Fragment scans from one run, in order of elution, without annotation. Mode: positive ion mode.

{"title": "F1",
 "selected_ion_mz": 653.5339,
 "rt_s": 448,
 "peaks": [[85.1031,439],[88.0460,341],[102.0617,455],[113.1298,333],[124.0779,617],[127.1488,487],[166.0878,447],[169.1921,439],[171.0096,349],[177.1120,999],[180.1258,349],[202.1939,487],[206.1937,503],[207.7840,617],[221.1402,471],[225.2564,966],[232.1499,439],[243.1546,512],[254.1448,658],[276.1496,479],[283.2625,869],[287.2976,585],[311.2960,447],[329.0373,634],[332.7549,382],[348.1826,341],[364.2103,325],[406.2579,366],[458.7834,430],[471.3850,487],[527.3008,406],[550.8073,382],[585.1918,325],[595.3331,439],[614.3484,382],[651.3785,333]]}

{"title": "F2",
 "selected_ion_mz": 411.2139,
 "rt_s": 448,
 "peaks": [[99.1210,71],[127.0743,50],[142.9372,121],[151.0956,25],[156.1815,43],[207.1827,72],[241.1655,61],[256.2409,40],[273.2041,32],[296.6834,42],[365.2508,72],[372.2521,50],[393.3554,36],[403.2903,51],[409.1885,35],[409.2488,51],[411.2145,999]]}

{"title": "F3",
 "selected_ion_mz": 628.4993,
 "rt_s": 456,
 "peaks": [[89.0588,999],[123.1121,476],[146.0904,269],[168.1052,553],[199.0935,500],[221.1398,622],[231.1182,500],[236.1472,492],[254.1480,522],[311.2926,292],[321.9109,277],[327.2115,315],[353.8964,453],[381.9767,607],[402.2408,315],[405.2248,577],[411.2142,438],[415.2630,323],[492.0296,307],[515.3810,330],[528.2509,269],[541.3951,300],[545.2134,277],[546.4070,292],[547.3926,323],[548.3466,377],[551.3020,353],[577.3783,415],[578.3828,315],[583.0778,292],[587.1653,323],[603.3262,300],[611.4840,277],[626.1419,369],[626.4305,369],[628.4993,615]]}

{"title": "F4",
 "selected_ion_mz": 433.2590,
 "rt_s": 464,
 "peaks": [[107.0685,54],[109.1002,49],[111.1133,66],[137.9984,55],[165.0907,161],[174.9659,48],[189.0413,46],[194.9804,49],[298.2196,55],[309.1320,44],[325.2621,41],[333.0889,48],[353.0632,41],[353.3039,999],[354.3056,344],[354.3756,52],[355.3028,89],[356.8687,44],[357.1316,46],[357.4172,41],[431.3824,214],[433.2609,106]]}

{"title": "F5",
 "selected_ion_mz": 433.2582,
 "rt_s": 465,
 "peaks": [[82.9437,55],[129.0542,46],[143.9512,83],[159.9682,56],[165.0920,394],[166.0977,99],[201.0141,47],[224.9015,43],[291.1994,41],[302.1323,51],[331.1759,56],[346.8857,67],[353.3026,999],[354.3056,293],[355.3036,102],[393.2845,50],[430.8377,51],[431.3887,118],[433.2616,126]]}

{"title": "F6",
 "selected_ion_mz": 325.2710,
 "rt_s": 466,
 "peaks": [[235.2378,245],[266.1558,329],[303.8730,155],[307.2299,341],[325.2698,999]]}

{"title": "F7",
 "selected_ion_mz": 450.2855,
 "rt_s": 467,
 "peaks": [[168.0383,68],[282.2219,59],[285.2558,57],[286.0185,55],[335.2184,101],[337.1028,70],[350.1257,46],[353.3033,999],[353.6984,63],[353.8929,101],[353.9340,42],[354.3022,74],[355.3042,70],[355.3304,135],[383.8442,68],[397.1933,85],[433.2646,319],[433.3460,112],[434.2607,138],[436.3724,79]]}

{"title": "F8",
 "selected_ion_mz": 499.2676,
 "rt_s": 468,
 "peaks": [[89.0619,31],[102.0577,28],[133.0871,28],[142.9399,102],[177.1129,34],[195.1291,33],[254.1467,41],[257.2507,30],[270.8728,39],[275.0705,31],[281.2041,22],[315.1978,30],[321.2729,22],[329.1925,35],[331.2590,31],[339.1682,26],[366.1328,26],[375.2808,20],[376.2905,24],[393.0912,28],[397.3161,20],[398.3376,28],[400.3453,35],[402.2410,20],[413.9274,25],[419.3115,40],[419.3685,34],[420.3723,52],[421.3704,24],[429.3162,26],[465.2618,24],[474.9732,24],[479.2923,26],[480.2956,26],[496.8260,22],[499.2664,999]]}

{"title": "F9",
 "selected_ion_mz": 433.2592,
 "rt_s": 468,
 "peaks": [[86.1019,303],[111.1195,187],[143.1389,123],[154.1459,45],[164.0726,60],[165.0891,999],[166.0940,408],[205.1218,247],[238.0636,75],[339.8092,101],[353.3123,393],[354.2950,161],[354.3193,367],[355.3041,270],[409.2890,123],[430.3301,127],[430.3755,71],[431.3865,558],[433.2573,153]]}

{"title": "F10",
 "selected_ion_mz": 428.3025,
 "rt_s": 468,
 "peaks": [[99.0792,245],[107.0701,222],[163.0886,116],[163.1089,740],[164.0853,176],[165.0905,999],[172.1268,310],[177.0891,259],[189.0247,102],[219.1370,254],[225.2504,213],[239.1322,227],[324.3272,537],[324.8282,106],[324.9070,97],[325.3312,231],[325.7640,153],[325.8394,92],[331.3159,287],[338.8534,171],[348.3386,301],[360.2867,245],[426.2816,139]]}

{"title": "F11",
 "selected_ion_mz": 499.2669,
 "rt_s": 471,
 "peaks": [[85.0976,15],[89.0581,20],[91.0769,17],[119.0499,18],[133.0871,28],[142.1274,21],[142.9366,43],[169.1869,19],[176.1537,16],[195.1229,19],[225.2205,16],[234.1078,17],[254.1448,18],[265.1609,15],[313.3017,15],[330.0876,15],[331.2516,15],[334.3343,17],[378.8515,15],[379.3121,17],[398.3271,20],[412.9490,24],[419.3071,25],[419.3703,60],[419.4300,17],[420.3221,17],[420.3931,16],[467.5200,16],[478.1759,15],[479.2825,15],[490.3509,15],[493.9541,16],[494.4182,17],[496.0418,26],[496.4299,18],[499.2675,999]]}

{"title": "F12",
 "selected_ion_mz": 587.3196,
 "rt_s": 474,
 "peaks": [[124.0869,63],[177.0046,54],[193.1222,47],[221.1341,60],[226.2153,59],[232.1350,40],[235.1343,37],[235.9123,46],[265.1061,59],[311.2995,38],[329.2397,54],[329.9471,68],[337.0994,65],[357.3383,43],[370.3524,47],[377.3250,41],[395.3138,40],[396.3184,60],[397.3293,61],[421.3421,43],[455.2438,54],[467.3683,90],[468.3711,45],[491.4042,40],[499.2665,43],[501.0806,61],[507.4348,55],[508.3606,39],[521.3064,51],[525.2264,40],[543.3082,52],[544.0726,45],[544.2974,41],[545.2900,52],[568.3866,46],[587.3181,999]]}

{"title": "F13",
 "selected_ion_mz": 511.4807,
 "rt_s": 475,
 "peaks": [[89.0582,66],[97.0986,67],[165.1797,41],[183.1806,63],[195.1165,44],[199.1863,56],[212.2266,46],[213.2067,70],[221.1430,91],[240.2327,999],[240.2638,80],[241.1935,43],[241.2370,266],[242.2380,74],[272.2621,79],[283.1747,76],[284.1892,41],[369.0947,59],[381.3208,42],[413.3051,56],[426.7952,69],[435.3682,57],[469.3761,52],[469.4138,79],[493.4091,46],[495.4058,57],[501.3120,50],[511.4849,300]]}

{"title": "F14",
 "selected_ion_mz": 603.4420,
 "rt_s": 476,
 "peaks": [[133.0841,276],[144.0764,213],[177.1118,142],[188.1022,196],[195.1304,196],[205.1305,139],[226.9545,130],[231.1517,157],[248.8768,202],[283.1680,169],[347.1896,199],[376.2985,133],[400.0514,130],[415.2027,139],[419.3766,293],[420.2981,139],[465.3951,130],[491.4262,133],[507.4235,320],[509.4235,139],[524.4506,178],[525.4475,148],[543.2908,702],[544.2946,154],[545.2851,231],[546.2961,133],[548.4449,175],[555.2587,142],[560.3390,148],[567.3160,136],[593.9102,139],[595.3936,270],[595.9128,136],[600.2934,184],[601.2520,418],[603.4445,999]]}

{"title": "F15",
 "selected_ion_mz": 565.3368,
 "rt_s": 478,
 "peaks": [[485.3807,999],[485.4588,73],[486.3849,293],[487.3844,126]]}

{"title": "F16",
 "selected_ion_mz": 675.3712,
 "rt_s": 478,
 "peaks": [[99.1129,65],[133.0871,54],[143.1032,56],[239.0903,69],[265.2516,62],[266.2141,50],[283.2681,63],[311.2957,59],[477.9327,60],[485.3696,66],[485.4198,50],[508.2930,53],[514.2941,48],[529.2797,49],[543.2828,55],[544.3041,68],[545.2992,49],[555.4182,137],[556.4513,84],[556.6833,68],[557.4294,85],[572.4268,56],[580.5125,63],[594.2489,51],[595.4805,56],[596.4754,51],[606.7984,50],[611.3318,49],[623.4389,65],[625.9183,49],[625.9531,49],[629.3150,50],[641.4519,68],[673.2477,55],[673.3844,50],[675.3679,999]]}

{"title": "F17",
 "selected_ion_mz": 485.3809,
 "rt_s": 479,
 "peaks": [[123.1144,75],[124.0846,80],[194.9414,90],[251.0517,51],[295.0728,89],[302.9207,53],[319.0319,55],[347.8676,49],[375.6776,43],[380.3352,61],[380.3893,610],[380.4476,61],[381.3899,155],[381.4565,80],[385.2438,32],[389.2969,68],[408.3606,57],[426.2243,55],[459.8617,47],[461.2056,54],[474.3582,61],[483.3241,62],[483.3809,91],[483.4509,127],[483.4989,58],[485.3819,999]]}

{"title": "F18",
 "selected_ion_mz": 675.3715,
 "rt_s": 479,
 "peaks": [[89.0600,36],[111.0755,43],[124.0802,46],[146.0914,39],[195.0664,33],[239.0761,40],[283.2615,36],[284.2662,39],[287.7358,30],[309.1177,33],[311.2923,39],[375.2770,38],[403.7417,59],[419.3080,34],[424.2483,35],[485.3793,58],[507.3523,36],[543.2897,35],[551.4097,35],[555.4233,115],[555.5302,31],[556.4215,54],[557.4333,32],[571.5378,38],[587.3256,30],[588.3850,35],[595.4703,35],[596.4512,32],[597.4761,36],[628.3978,37],[641.4081,33],[649.4169,40],[657.5991,40],[671.9099,34],[672.4975,41],[675.3724,999]]}

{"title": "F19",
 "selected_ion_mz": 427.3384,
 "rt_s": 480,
 "peaks": [[127.1484,30],[142.1654,36],[206.8253,30],[217.0878,24],[243.8964,36],[247.9774,27],[249.1308,38],[285.7027,57],[315.8513,26],[324.3235,148],[325.3158,17],[326.3278,35],[347.3117,24],[359.2386,27],[371.3209,33],[373.3117,35],[386.4467,16],[401.3287,33],[406.0981,37],[411.1616,28],[422.0320,33],[425.2932,31],[425.3589,20],[425.4737,12],[425.6541,16],[427.3394,999]]}

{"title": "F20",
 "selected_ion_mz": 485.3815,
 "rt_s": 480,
 "peaks": [[220.9833,48],[261.0850,58],[263.7516,58],[339.3295,60],[368.7930,69],[371.9609,57],[374.7458,58],[378.3683,45],[380.3884,619],[380.4298,66],[381.3939,283],[382.3857,209],[382.4184,35],[382.4328,47],[382.7896,35],[382.8868,42],[395.4046,63],[396.3816,58],[418.7995,32],[428.8964,58],[467.3312,77],[481.1240,58],[483.2936,85],[483.3636,58],[483.4532,185],[485.3806,999]]}

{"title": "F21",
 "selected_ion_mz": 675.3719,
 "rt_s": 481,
 "peaks": [[89.0582,30],[107.9652,30],[110.0700,31],[134.1190,33],[181.9529,32],[210.1148,28],[287.1494,32],[332.2513,28],[375.2925,33],[383.1942,28],[384.1093,29],[395.3216,32],[419.3082,28],[458.5285,34],[463.2531,31],[485.3797,32],[486.4017,26],[514.3079,29],[543.3024,29],[555.4216,51],[556.4282,61],[557.4390,31],[595.4047,39],[595.4706,65],[597.4157,34],[599.6992,30],[608.9849,27],[611.5632,31],[625.9584,41],[628.4044,55],[641.4321,27],[642.4194,35],[652.4452,32],[667.4600,29],[673.4060,26],[675.3727,999]]}

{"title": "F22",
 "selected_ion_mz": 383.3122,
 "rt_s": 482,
 "peaks": [[150.1148,101],[172.7926,33],[261.2552,138],[314.0941,97],[324.3304,84],[338.3414,110],[343.7640,61],[357.6539,125],[361.1854,68],[381.3245,81],[383.3102,999]]}

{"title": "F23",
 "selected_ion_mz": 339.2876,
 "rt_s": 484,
 "peaks": [[129.0813,91],[201.1044,303],[230.1674,583],[296.2899,401],[299.9731,257],[324.3198,401],[337.1069,356],[337.2563,356],[339.2838,999]]}

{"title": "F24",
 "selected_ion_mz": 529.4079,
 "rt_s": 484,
 "peaks": [[224.1866,69],[283.1713,120],[299.8732,138],[311.1557,51],[313.8653,13],[331.3026,73],[348.3499,104],[369.2933,87],[407.1805,120],[415.8308,109],[428.7153,111],[435.3682,80],[438.3266,115],[468.2170,155],[471.2935,78],[482.2628,67],[483.3549,102],[491.0516,33],[492.4094,82],[517.1432,109],[520.8522,140],[521.7649,36],[526.4207,120],[529.4015,999]]}

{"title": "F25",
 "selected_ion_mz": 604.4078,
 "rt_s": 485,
 "peaks": [[117.0885,146],[133.0847,809],[135.1061,251],[177.1120,215],[283.1717,219],[293.1329,244],[313.3054,164],[349.2706,117],[362.9218,142],[371.1675,120],[395.2148,204],[398.6884,135],[421.2277,120],[461.2953,139],[470.8705,146],[484.0149,160],[487.3842,168],[491.2849,157],[503.2276,190],[507.4168,635],[507.4911,204],[508.4283,496],[511.5973,135],[512.5015,164],[524.4498,999],[525.4495,733],[526.4501,160],[527.4656,128],[529.4099,303],[531.8946,124],[543.2918,139],[557.3873,150],[568.0973,135],[569.8091,226],[602.2625,153],[602.4186,150]]}

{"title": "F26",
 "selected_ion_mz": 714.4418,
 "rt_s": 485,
 "peaks": [[599.4445,61],[617.4609,999],[618.4641,370],[619.4584,49],[633.4343,41]]}

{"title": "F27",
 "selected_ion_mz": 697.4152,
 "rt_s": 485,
 "peaks": [[133.0917,59],[150.1099,40],[210.1147,61],[311.2869,51],[311.3182,50],[339.2415,41],[343.1451,74],[361.7260,52],[371.2097,54],[371.2365,48],[438.3348,54],[467.7481,50],[552.4839,54],[552.7316,46],[563.3425,45],[573.4354,52],[574.4645,55],[595.4786,55],[596.4843,70],[597.4981,78],[598.4849,63],[602.5211,48],[608.8718,66],[612.4877,47],[613.3342,43],[614.5047,52],[614.8615,73],[616.1783,48],[617.1064,40],[617.4601,999],[618.4636,373],[619.4661,132],[621.2965,40],[631.3462,82],[646.0927,75],[692.0218,42]]}

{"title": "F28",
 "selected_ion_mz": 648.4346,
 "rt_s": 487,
 "peaks": [[89.0675,168],[117.0884,180],[125.0275,153],[133.0840,727],[145.0862,188],[155.1867,199],[160.9729,176],[177.1114,222],[205.1445,176],[206.8937,195],[225.2562,184],[265.1673,168],[266.8501,180],[288.8528,161],[313.3120,214],[327.1992,314],[357.3286,237],[357.3942,161],[394.8785,230],[452.7355,226],[457.3452,153],[523.8097,253],[551.4507,850],[553.4652,184],[554.5320,176],[560.9878,188],[568.4795,999],[569.4745,574],[569.5082,498],[570.4858,180],[573.4300,448],[601.4523,176],[610.4077,249],[625.4107,245],[627.8940,172],[638.9767,203]]}

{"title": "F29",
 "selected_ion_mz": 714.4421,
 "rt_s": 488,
 "peaks": [[131.0742,54],[146.0938,58],[166.0879,48],[206.8852,54],[243.1548,53],[262.1331,43],[289.1640,43],[455.2307,46],[501.3383,41],[529.3894,41],[617.4611,999],[618.4625,469],[619.4670,95],[634.4493,43]]}

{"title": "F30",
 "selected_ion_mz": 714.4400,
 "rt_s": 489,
 "peaks": [[89.0562,71],[124.0802,88],[146.0914,79],[177.1023,72],[177.1261,102],[221.1339,108],[237.1320,109],[249.0271,86],[277.1020,72],[283.2584,85],[287.1493,97],[288.1811,65],[290.9178,102],[311.2922,68],[329.1817,83],[358.2744,99],[444.7260,66],[455.2562,65],[456.9927,65],[475.2852,66],[562.7883,65],[584.5863,92],[597.3788,65],[610.7520,69],[617.1952,86],[617.4616,999],[618.4638,369],[619.4433,68],[619.4883,91],[631.3314,108],[633.4132,89],[643.8559,76],[645.4611,91],[659.2467,80],[661.6428,91],[711.8093,62]]}

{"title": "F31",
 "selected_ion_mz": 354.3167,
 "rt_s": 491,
 "peaks": [[99.0613,698],[117.0719,315],[127.0899,438],[142.9580,301],[147.0854,137],[155.1222,226],[158.9688,609],[184.8928,301],[218.9192,329],[251.2751,164],[289.2617,185],[330.3041,212],[331.3019,616],[332.3088,308],[344.9146,356],[354.3129,999]]}

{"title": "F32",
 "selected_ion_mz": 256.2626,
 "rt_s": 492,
 "peaks": [[95.0833,65],[111.1173,88],[141.1619,69],[158.1577,105],[193.0003,51],[200.2001,74],[213.8948,80],[213.9472,83],[217.0816,77],[228.8508,75],[233.9069,80],[238.2536,60],[239.1412,72],[249.9187,67],[251.9081,80],[256.2622,999]]}

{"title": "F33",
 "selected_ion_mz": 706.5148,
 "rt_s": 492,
 "peaks": [[137.1029,152],[140.0775,116],[184.9036,96],[266.1425,62],[312.2959,114],[348.8542,68],[364.1815,72],[383.4116,88],[388.8024,86],[425.2885,84],[440.7224,92],[462.3884,97],[481.2759,70],[512.1724,110],[517.8389,70],[528.7899,116],[528.8264,110],[535.0209,92],[535.3198,92],[551.2830,66],[559.9521,61],[571.8889,64],[575.4648,64],[589.8029,73],[617.9059,61],[639.0317,64],[639.3433,61],[643.2148,129],[681.4037,66],[690.0141,75],[696.4208,55],[701.4138,73],[703.7535,110],[703.8273,106],[704.0172,55],[706.5139,999]]}

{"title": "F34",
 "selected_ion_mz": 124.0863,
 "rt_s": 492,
 "peaks": [[100.0313,220],[124.0880,999]]}

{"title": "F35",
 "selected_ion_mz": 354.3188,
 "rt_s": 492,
 "peaks": [[97.1023,377],[113.0748,305],[113.0938,372],[117.0710,266],[125.1297,305],[131.0901,222],[143.0840,266],[145.1029,339],[147.0926,250],[153.0985,455],[170.8926,311],[217.0875,222],[218.9162,150],[221.9889,272],[226.9541,300],[233.2233,300],[251.2656,72],[258.0003,122],[277.0686,355],[285.2118,200],[286.3108,189],[313.2733,244],[314.2926,344],[331.2116,244],[331.3003,999],[332.3110,255],[333.3025,239],[338.3446,255],[338.3702,305],[352.0287,100],[354.3135,483]]}

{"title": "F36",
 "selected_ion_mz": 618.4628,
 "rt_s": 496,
 "peaks": [[173.0802,569],[181.1921,556],[184.9741,531],[190.8990,518],[200.9521,291],[200.9718,215],[272.9283,430],[278.8687,342],[307.8365,518],[337.1028,658],[368.3196,582],[399.1808,418],[455.2520,430],[469.2412,658],[520.3307,228],[523.4099,316],[532.3440,835],[541.4370,342],[562.2132,367],[613.3243,518],[615.8823,797],[618.4601,999]]}

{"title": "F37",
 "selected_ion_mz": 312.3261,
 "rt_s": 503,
 "peaks": [[85.0975,172],[119.0845,157],[151.0123,216],[169.1791,62],[209.1157,205],[242.8509,198],[270.2774,73],[272.9378,168],[288.0965,51],[293.1734,150],[310.6750,179],[312.3275,999]]}

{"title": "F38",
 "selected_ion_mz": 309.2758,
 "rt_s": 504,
 "peaks": [[84.9344,87],[90.9782,166],[167.0654,178],[168.0381,118],[198.0094,133],[200.8646,145],[202.8672,118],[209.9791,100],[290.8905,172],[291.8848,139],[304.8612,154],[309.2736,999]]}

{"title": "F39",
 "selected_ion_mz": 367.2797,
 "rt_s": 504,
 "peaks": [[168.0304,596],[177.0017,454],[184.8794,474],[221.2225,585],[253.8786,454],[264.9926,414],[299.1229,303],[309.2760,434],[313.2102,575],[324.3266,878],[325.3729,293],[352.7417,61],[353.1488,242],[365.1313,666],[365.1784,353],[365.2734,504],[365.3608,454],[367.2810,999]]}

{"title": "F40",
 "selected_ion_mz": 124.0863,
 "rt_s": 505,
 "peaks": [[123.0913,177],[123.9642,117],[124.0336,83],[124.0856,999]]}

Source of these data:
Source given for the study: Homo sapiens
Instrument: maXis
Method: UPLC-Q-TOF maXis positive mode
Material: personal beauty product
Title: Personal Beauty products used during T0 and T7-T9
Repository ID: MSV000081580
